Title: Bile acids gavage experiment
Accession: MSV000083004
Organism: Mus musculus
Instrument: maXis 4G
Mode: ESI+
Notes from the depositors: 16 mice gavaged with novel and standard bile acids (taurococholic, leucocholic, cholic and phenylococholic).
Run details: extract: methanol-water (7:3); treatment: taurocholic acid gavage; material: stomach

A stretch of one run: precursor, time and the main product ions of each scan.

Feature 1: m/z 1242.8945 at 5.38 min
355.2613; 5 / 373.2718; 15 / 374.2749; 5 / 391.2820; 4 / 426.3187; 100 / 427.3236; 25 / 428.3235; 5 / 431.2762; 5 / 799.5713; 4 / 800.5764; 2 / 817.5805; 93 / 818.5835; 52 / 819.5865; 14 / 820.5876; 2 / 834.6071; 47 / 835.6099; 27 / 836.6141; 7 / 839.5618; 12

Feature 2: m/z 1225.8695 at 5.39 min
355.2619; 25 / 356.2624; 8 / 373.2722; 100 / 374.2761; 22 / 391.2812; 10 / 392.2849; 6 / 426.3163; 2 / 431.2730; 3 / 781.5590; 2 / 782.5598; 3 / 799.5672; 10 / 800.5816; 9 / 801.5795; 2 / 817.5814; 86 / 818.4689; 2 / 818.5829; 41 / 819.5915; 10 / 820.5911; 4

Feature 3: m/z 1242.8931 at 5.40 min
355.2625; 7 / 373.2695; 15 / 374.2703; 9 / 375.2940; 3 / 391.2870; 2 / 392.2929; 2 / 426.3202; 100 / 427.3239; 25 / 428.3267; 8 / 431.2726; 9 / 799.5781; 5 / 817.5812; 62 / 818.5814; 33 / 819.5775; 6 / 834.6054; 33 / 835.6100; 13 / 836.6244; 3 / 839.5673; 15

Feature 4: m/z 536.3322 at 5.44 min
86.1059; 9 / 104.1100; 17 / 125.0068; 6 / 135.1211; 5 / 148.0673; 3 / 184.0747; 100 / 201.0674; 4 / 258.1067; 4 / 277.2242; 4 / 283.1783; 5 / 337.2383; 5 / 353.1695; 4 / 377.2477; 3 / 441.2256; 3 / 462.2610; 4 / 500.3031; 4 / 518.3205; 12 / 521.2678; 4

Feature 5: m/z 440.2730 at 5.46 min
93.0780; 5 / 95.0906; 10 / 104.1092; 30 / 125.0025; 14 / 127.9930; 5 / 129.1018; 6 / 131.0842; 6 / 132.9764; 4 / 137.0519; 7 / 150.1019; 4 / 151.1539; 6 / 184.0742; 100 / 185.0796; 4 / 186.0832; 5 / 257.2039; 4 / 258.1068; 5 / 266.1462; 4 / 269.0768; 4

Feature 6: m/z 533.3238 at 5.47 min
86.0997; 5 / 104.1105; 40 / 119.0557; 5 / 146.9834; 10 / 184.0743; 100 / 185.0933; 5 / 189.1642; 5 / 215.0987; 5 / 219.0812; 5 / 255.1685; 5 / 281.2279; 6 / 314.2215; 5 / 330.1680; 5 / 337.2606; 14 / 462.2686; 8 / 475.2456; 24 / 518.3127; 10 / 531.2542; 5

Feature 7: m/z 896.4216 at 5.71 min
120.0855; 6 / 152.0724; 15 / 153.0743; 6 / 206.1004; 9 / 295.0779; 5 / 323.1250; 7 / 325.1248; 8 / 408.2273; 6 / 410.2718; 26 / 411.2749; 12 / 488.2748; 100 / 489.2793; 26 / 490.2820; 8 / 518.2875; 21 / 536.2985; 19 / 698.3432; 6 / 716.3672; 9 / 860.4304; 7

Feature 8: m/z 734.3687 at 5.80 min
106.0705; 7 / 122.0630; 15 / 140.0740; 8 / 152.0730; 31 / 153.0793; 7 / 184.0762; 9 / 188.0933; 12 / 220.0351; 14 / 276.0609; 23 / 364.2824; 5 / 410.2666; 8 / 488.2774; 100 / 489.2826; 32 / 490.2707; 9 / 500.2742; 5 / 518.2881; 16 / 519.2849; 5 / 536.2969; 10

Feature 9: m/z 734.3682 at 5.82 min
106.0685; 5 / 122.0647; 20 / 134.0620; 6 / 140.0727; 8 / 152.0717; 32 / 184.0784; 8 / 188.0919; 11 / 202.0255; 4 / 220.0373; 20 / 238.2551; 4 / 276.0602; 16 / 350.1318; 5 / 410.2594; 9 / 488.2766; 100 / 489.2813; 21 / 490.2814; 4 / 518.2824; 13 / 519.2795; 6

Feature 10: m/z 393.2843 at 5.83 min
126.0568; 9 / 132.0927; 6 / 145.0546; 7 / 147.1186; 5 / 149.0301; 6 / 155.1081; 5 / 192.0986; 6 / 209.1273; 16 / 218.1295; 8 / 275.1700; 8 / 276.1878; 6 / 292.1975; 33 / 293.1829; 26 / 294.1860; 6 / 302.1846; 43 / 376.2559; 100 / 377.2633; 14 / 378.2635; 7

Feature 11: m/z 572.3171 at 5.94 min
96.0490; 5 / 106.0693; 10 / 122.0634; 36 / 123.0692; 6 / 124.0804; 5 / 140.0739; 15 / 152.0726; 23 / 181.0260; 5 / 188.0919; 100 / 189.0979; 13 / 206.1053; 7 / 220.0373; 25 / 221.0396; 6 / 256.2570; 7 / 276.0610; 20 / 277.0665; 6 / 488.2731; 17 / 489.2759; 12

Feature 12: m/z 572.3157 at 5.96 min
106.0662; 6 / 122.0632; 65 / 134.0662; 10 / 140.0739; 23 / 141.0788; 7 / 152.0744; 30 / 170.0813; 10 / 188.0932; 100 / 189.0950; 8 / 202.0270; 6 / 206.1029; 13 / 220.0363; 44 / 238.2538; 8 / 276.0632; 34 / 277.0582; 8 / 470.2623; 6 / 488.2723; 34 / 489.2800; 13

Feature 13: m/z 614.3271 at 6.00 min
106.0676; 7 / 122.0599; 9 / 140.0741; 13 / 162.0587; 13 / 170.0820; 7 / 188.0936; 43 / 190.0526; 20 / 206.1008; 15 / 208.0616; 38 / 220.0420; 12 / 276.0586; 8 / 294.0702; 13 / 311.2554; 100 / 312.2595; 26 / 335.2533; 6 / 355.2635; 16 / 512.2813; 16 / 530.2780; 15

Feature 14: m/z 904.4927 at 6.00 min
104.1113; 13 / 431.2160; 17 / 432.2156; 3 / 490.2886; 100 / 491.2921; 24 / 492.2946; 5

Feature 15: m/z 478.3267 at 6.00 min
86.1040; 5 / 104.1083; 42 / 119.0878; 13 / 125.0032; 8 / 181.0257; 11 / 184.0746; 100 / 185.0781; 8 / 240.1012; 8 / 254.1300; 5 / 281.1488; 6 / 285.2390; 5 / 335.2535; 7 / 342.2876; 5 / 431.2143; 9

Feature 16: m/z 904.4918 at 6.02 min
104.1109; 17 / 431.2134; 21 / 432.2152; 4 / 433.2218; 1 / 437.1917; 4 / 490.2875; 100 / 491.2904; 23 / 492.2912; 4

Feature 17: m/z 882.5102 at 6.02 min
104.1109; 12 / 105.1128; 1 / 184.0745; 16 / 185.0784; 1 / 437.1956; 3 / 450.2958; 4 / 468.3058; 100 / 469.3091; 21 / 470.3130; 4 / 490.2895; 2 / 491.2864; 1

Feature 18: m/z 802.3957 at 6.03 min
104.1106; 11 / 134.0623; 11 / 140.0748; 14 / 152.0722; 33 / 220.0393; 12 / 337.2702; 100 / 338.2715; 21 / 431.2240; 17 / 437.1913; 77 / 438.1940; 20 / 478.2875; 9 / 490.2868; 35 / 538.2846; 21 / 556.3025; 98 / 557.3010; 26 / 586.3102; 15 / 604.3330; 13 / 622.3342; 9

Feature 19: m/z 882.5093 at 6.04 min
104.1124; 21 / 110.1091; 3 / 161.0661; 4 / 184.0739; 20 / 209.0676; 2 / 309.1924; 3 / 328.2325; 2 / 416.2199; 2 / 437.1951; 5 / 438.1868; 3 / 450.3030; 3 / 468.3068; 100 / 469.3142; 30 / 470.3117; 10 / 490.2453; 2 / 490.2946; 4 / 491.2880; 2 / 516.1660; 3

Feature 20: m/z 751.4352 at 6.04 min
120.0955; 4 / 122.0585; 3 / 152.0717; 8 / 170.0801; 3 / 188.0886; 3 / 276.0591; 5 / 337.2343; 5 / 420.2588; 3 / 425.2770; 3 / 437.1918; 100 / 438.1939; 23 / 439.2056; 3 / 490.2955; 4 / 502.2904; 14 / 503.2971; 5 / 504.2969; 3 / 532.3007; 3 / 550.3130; 4

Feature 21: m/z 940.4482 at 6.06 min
152.0725; 24 / 220.0358; 6 / 313.2695; 32 / 314.2760; 7 / 454.2937; 13 / 514.2908; 10 / 515.2938; 7 / 532.3007; 100 / 533.3026; 25 / 562.3123; 23 / 563.3188; 10 / 580.3258; 20 / 581.3334; 7 / 598.3337; 10 / 616.3449; 7 / 778.4012; 6 / 904.4373; 6 / 940.4556; 17

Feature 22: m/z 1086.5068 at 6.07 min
152.0717; 16 / 294.0751; 29 / 324.0867; 8 / 360.0974; 8 / 438.2964; 28 / 490.2842; 7 / 516.2525; 8 / 516.3033; 100 / 517.3083; 35 / 518.3167; 10 / 546.3167; 39 / 564.3242; 34 / 565.3369; 12 / 582.3416; 10 / 600.3428; 14 / 924.4485; 12 / 1068.4927; 7 / 1086.5176; 24

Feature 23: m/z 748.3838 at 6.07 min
122.0616; 6 / 152.0709; 17 / 220.0343; 24 / 235.0212; 7 / 276.0644; 13 / 391.2252; 6 / 424.2889; 7 / 425.2727; 6 / 437.1894; 100 / 438.1935; 11 / 484.2696; 6 / 502.2908; 61 / 503.2971; 23 / 532.3076; 11 / 540.3030; 7 / 550.3205; 10 / 564.2686; 6 / 586.2520; 6

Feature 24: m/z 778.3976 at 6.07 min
93.0719; 4 / 152.0760; 5 / 184.0739; 16 / 220.0369; 45 / 250.0453; 7 / 268.0627; 8 / 313.2723; 100 / 314.2711; 21 / 437.1940; 17 / 466.1306; 4 / 490.2647; 4 / 491.2715; 4 / 516.2985; 12 / 532.3038; 22 / 533.2982; 9 / 562.3105; 5 / 608.2947; 4 / 760.3897; 5

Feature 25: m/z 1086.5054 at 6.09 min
152.0705; 10 / 294.0710; 19 / 342.0982; 8 / 438.2952; 28 / 439.2968; 7 / 516.3062; 100 / 517.3071; 35 / 518.3181; 10 / 546.3171; 30 / 547.3234; 8 / 564.3252; 23 / 565.3345; 8 / 582.3372; 7 / 600.3525; 12 / 726.3788; 8 / 762.4045; 9 / 924.4594; 7 / 1086.5193; 22

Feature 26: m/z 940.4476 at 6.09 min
104.1080; 6 / 152.0731; 18 / 184.0712; 7 / 220.0363; 6 / 313.2711; 29 / 454.2900; 23 / 457.2246; 7 / 514.2894; 13 / 516.3040; 33 / 517.3110; 9 / 518.3223; 45 / 519.3255; 17 / 532.3000; 100 / 533.3058; 32 / 540.3089; 9 / 562.3130; 28 / 580.3153; 16 / 940.4465; 13

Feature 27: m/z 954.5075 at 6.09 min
104.1103; 21 / 105.1162; 4 / 184.0722; 6 / 215.1420; 3 / 337.2608; 3 / 437.1990; 3 / 476.3119; 9 / 481.2288; 25 / 482.2506; 3 / 483.2480; 3 / 506.7357; 3 / 516.3130; 5 / 518.3228; 6 / 519.2960; 3 / 540.2454; 3 / 540.3057; 100 / 541.3085; 32 / 542.3190; 8

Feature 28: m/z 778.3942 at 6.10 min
104.1116; 12 / 152.0744; 9 / 184.0767; 58 / 220.0334; 34 / 268.0582; 8 / 313.2712; 100 / 314.2494; 10 / 314.2789; 26 / 323.0699; 7 / 424.0781; 7 / 437.1946; 22 / 438.1903; 8 / 476.3111; 11 / 481.2251; 14 / 514.2979; 7 / 530.2957; 10 / 532.2863; 16 / 693.9973; 10

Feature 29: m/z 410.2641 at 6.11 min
84.0856; 3 / 98.1007; 2 / 98.9882; 4 / 124.9981; 1 / 136.0190; 1 / 155.0117; 8 / 161.1351; 1 / 238.2523; 100 / 239.2560; 20 / 240.2548; 2 / 256.2632; 25 / 257.2680; 4 / 336.2291; 3 / 337.2346; 1 / 392.2598; 1

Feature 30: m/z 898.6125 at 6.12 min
86.1017; 4 / 104.1095; 8 / 184.0731; 14 / 410.2664; 4 / 417.2367; 16 / 440.7517; 3 / 452.2801; 4 / 454.2339; 5 / 454.3289; 10 / 476.3076; 100 / 477.3063; 17 / 477.3552; 4 / 481.2234; 5 / 490.2932; 5 / 494.3243; 6 / 516.3066; 6 / 540.3038; 7 / 541.3141; 3
